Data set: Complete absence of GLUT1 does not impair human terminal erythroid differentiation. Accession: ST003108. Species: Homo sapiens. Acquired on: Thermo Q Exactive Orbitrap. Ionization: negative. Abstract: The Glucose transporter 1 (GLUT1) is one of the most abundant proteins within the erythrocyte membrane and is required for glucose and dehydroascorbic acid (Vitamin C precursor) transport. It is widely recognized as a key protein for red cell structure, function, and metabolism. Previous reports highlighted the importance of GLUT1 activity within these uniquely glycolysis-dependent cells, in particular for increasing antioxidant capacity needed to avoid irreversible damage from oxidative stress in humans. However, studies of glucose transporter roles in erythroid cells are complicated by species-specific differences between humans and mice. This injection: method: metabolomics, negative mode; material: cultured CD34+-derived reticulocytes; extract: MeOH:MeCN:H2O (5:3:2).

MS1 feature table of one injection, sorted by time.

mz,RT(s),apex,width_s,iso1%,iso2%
158.9241,231,1.6e4,10,-,-
214.8587,231,1.4e4,12,-,-
95.9842,231,1.2e4,8,-,-
132.9221,231,1.1e4,9,-,-
261.0597,231,6.4e3,7,-,-
274.9061,231,5.8e3,8,-,-
350.8606,231,5.6e3,5,-,-
543.9444,231,5.1e3,8,-,-
194.9392,231,1.0e4,7,-,-
197.8943,231,9.9e3,9,-,-
340.9240,231,9.7e3,11,-,-
184.9847,231,8.6e3,7,-,-
214.9389,231,6.2e3,12,-,-
181.9463,231,6.0e3,12,-,-
134.9242,231,5.8e3,9,-,-
339.9275,231,5.1e3,7,-,-
276.9429,231,4.3e3,2,-,-
258.9209,232,3.6e4,11,-,-
354.3191,232,3.2e4,8,-,-
336.8985,232,2.3e4,8,18,-
166.9826,232,1.7e4,10,-,-
234.9134,232,1.5e4,7,-,-
156.9241,232,9.6e3,12,-,-
190.0174,232,9.5e3,8,-,-
136.9608,232,7.3e3,13,-,-
746.1383,232,5.9e3,8,-,-
319.0438,232,5.7e3,7,-,-
155.1066,232,5.6e3,5,-,-
314.9054,232,5.4e3,6,-,-
356.8982,232,4.7e3,6,-,-
94.0283,232,4.0e3,14,-,-
191.0189,232,4.0e4,12,-,-
274.8721,232,1.7e4,8,-,-
273.8830,232,1.5e4,11,-,-
196.9095,232,1.2e4,13,-,-
252.9240,232,1.1e4,6,-,-
260.9099,232,1.0e4,6,-,-
365.3100,232,7.4e3,6,-,-
218.8517,232,6.2e3,9,-,-
256.8955,232,5.2e3,9,-,-
335.9022,232,5.0e3,7,-,-
232.9053,232,5.0e3,9,-,-
177.8590,232,4.8e3,9,-,-
354.8727,232,4.1e3,4,-,-
197.9572,233,1.2e4,11,-,-
194.9457,233,1.1e4,9,-,-
175.9455,233,7.2e3,5,-,-
254.9131,233,6.7e3,8,-,-
184.0476,233,3.9e3,9,-,-
236.8869,233,1.6e4,14,-,-
276.8950,233,7.2e3,7,-,-
192.9257,233,5.0e3,6,-,-
272.8203,233,4.4e3,6,-,-
144.0654,233,3.8e3,4,-,-
216.9279,234,1.3e4,11,-,-
198.9171,234,1.2e4,13,-,-
256.9022,234,1.0e4,11,-,-
339.0027,234,8.5e3,8,-,-
278.9207,234,5.8e3,7,-,-
240.0636,234,5.0e3,6,-,-
314.8649,234,4.3e3,8,-,-
174.8600,234,4.2e3,8,-,-
218.8763,234,4.1e3,6,-,-
360.8695,234,3.8e3,5,-,-
296.8284,234,3.7e3,5,-,-
338.8482,234,2.8e3,4,-,-
198.9535,234,4.8e4,11,-,-
236.9027,234,8.7e3,7,-,-
196.9283,234,8.2e3,11,-,-
199.9461,234,5.9e3,8,-,-
138.9863,234,5.2e3,14,-,-
98.9721,234,4.2e3,5,-,-
276.8612,234,3.9e3,5,-,-
217.8534,235,2.6e4,13,-,-
276.9314,235,1.8e4,12,-,-
294.8311,235,1.8e4,12,-,-
394.8674,235,1.1e4,11,-,-
462.1167,235,4.5e3,14,-,-
220.9358,235,5.7e3,9,-,-
215.9933,235,4.3e3,4,-,-
162.9653,236,3.6e3,4,-,-
236.8773,236,3.4e3,5,-,-
295.8309,237,5.6e3,8,-,-
178.8874,237,4.7e3,18,-,-
175.8875,237,3.2e3,17,-,-
527.9708,237,1.4e4,15,-,-
522.0829,237,2.4e3,4,-,-
256.9128,238,3.7e3,8,-,-
320.8614,238,7.4e3,8,-,-
96.9206,238,3.3e3,8,-,-
108.0440,238,3.2e3,6,-,-
187.0140,238,2.6e3,5,-,-
187.0090,238,2.1e3,4,-,-
106.0396,239,1.6e4,8,-,-
211.9993,239,6.1e3,15,-,-
136.8975,239,4.5e3,4,-,-
362.9063,239,3.1e3,4,-,-
257.8463,239,3.1e3,6,-,-
266.9416,239,3.1e3,4,-,-
118.9502,239,1.5e4,20,-,-
280.9572,239,1.0e4,11,-,-
129.0179,239,4.3e3,9,-,-
302.9393,239,4.1e3,10,-,-
159.9381,239,3.8e3,13,-,-
298.9317,239,3.3e3,12,-,-
96.9833,239,2.4e3,5,-,-
178.9717,240,3.5e4,19,-,-
164.9560,240,1.8e4,15,-,-
549.9526,240,4.6e3,10,-,-
176.8867,240,3.1e3,18,-,-
168.0091,240,2.5e3,5,-,-
220.9131,241,4.1e4,10,-,-
156.9199,241,3.9e4,21,-,-
262.9551,241,1.0e4,10,-,-
138.9976,241,1.0e4,9,-,-
198.9308,241,7.5e3,11,-,-
156.9639,241,6.7e3,7,-,-
326.8779,241,6.4e3,11,-,-
157.9201,241,5.4e3,12,-,-
260.8485,241,5.0e3,9,-,-
121.9427,241,5.0e3,10,-,-
194.8762,241,4.6e3,14,-,-
342.9093,241,3.0e3,7,-,-
213.0553,241,2.5e3,8,-,-
220.9441,241,2.0e4,9,-,-
182.9878,241,1.3e4,8,-,-
304.9400,241,1.3e4,9,-,-
196.8683,241,9.0e3,11,-,-
258.9131,241,7.7e3,7,-,-
368.9193,241,6.9e3,8,-,-
108.0052,241,6.7e3,7,-,-
263.0124,241,6.7e3,7,-,-
264.9264,241,6.3e3,8,-,-
260.9757,241,5.5e3,8,-,-
248.8948,241,4.7e3,9,-,-
262.8718,241,4.5e3,10,-,-
158.9430,241,4.3e3,7,-,-
198.8654,241,3.9e3,11,-,-
330.8982,241,3.9e3,10,-,-
244.8975,241,3.5e3,6,-,-
216.9021,241,3.4e3,3,-,-
284.8983,241,3.1e3,6,-,-
384.9200,241,2.7e3,7,-,-
91.0275,241,2.4e3,4,-,-
127.0135,241,2.1e3,5,-,-
181.0085,242,6.1e4,9,5,-
188.9385,242,4.0e4,8,-,-
180.9253,242,3.5e4,10,-,-
166.9927,242,3.3e4,12,-,-
178.9020,242,2.9e4,11,-,-
262.9292,242,2.1e4,8,-,-
200.9539,242,2.0e4,9,-,-
282.9580,242,1.8e4,7,-,-
286.9165,242,1.6e4,9,-,-
240.9466,242,1.4e4,8,-,-
164.9771,242,1.4e4,10,-,-
160.9344,242,1.2e4,12,-,-
182.9224,242,1.2e4,9,-,-
101.9794,242,7.8e3,8,-,-
178.9782,242,6.6e3,10,-,-
156.9539,242,6.0e3,14,-,-
144.9742,242,5.5e3,6,-,-
236.8612,242,5.0e3,8,-,-
238.8846,242,5.0e3,10,-,-
224.9154,242,4.9e3,9,-,-
218.8950,242,4.3e3,5,-,-
260.8924,242,4.1e3,7,-,-
179.9022,242,3.8e3,5,-,-
450.9799,242,3.2e3,7,-,-
352.9456,242,2.0e4,8,-,-
204.9126,242,1.9e4,10,-,-
106.0396,242,1.9e4,3,-,-
260.9055,242,1.3e4,9,-,-
220.9183,242,1.2e4,9,-,-
268.9421,242,9.4e3,11,-,-
152.9770,242,9.1e3,16,-,-
209.0037,242,7.9e3,7,-,-
248.9393,242,7.8e3,10,-,-
142.9949,242,7.5e3,8,-,-
392.8810,242,7.1e3,8,-,-
284.8673,242,7.1e3,9,-,-
206.9283,242,7.1e3,10,-,-
129.9745,242,6.8e3,13,-,-
150.9613,242,5.9e3,8,-,-
305.0232,242,5.5e3,8,-,-
288.8877,242,5.5e3,6,-,-
326.9663,242,4.7e3,5,-,-
172.8887,242,3.1e3,17,-,-
354.8595,242,2.6e3,16,-,-
270.9424,243,5.2e4,8,8,-
286.9737,243,3.9e4,9,6,-
176.9827,243,3.5e4,19,-,-
100.9841,243,3.5e4,11,-,-
268.9244,243,2.9e4,7,-,-
134.9718,243,2.7e4,23,-,-
376.9068,243,2.3e4,7,-,-
328.9844,243,2.0e4,8,-,-
122.9662,243,2.0e4,7,-,-
115.9193,243,1.7e4,35,-,-
218.9494,243,1.4e4,9,-,-
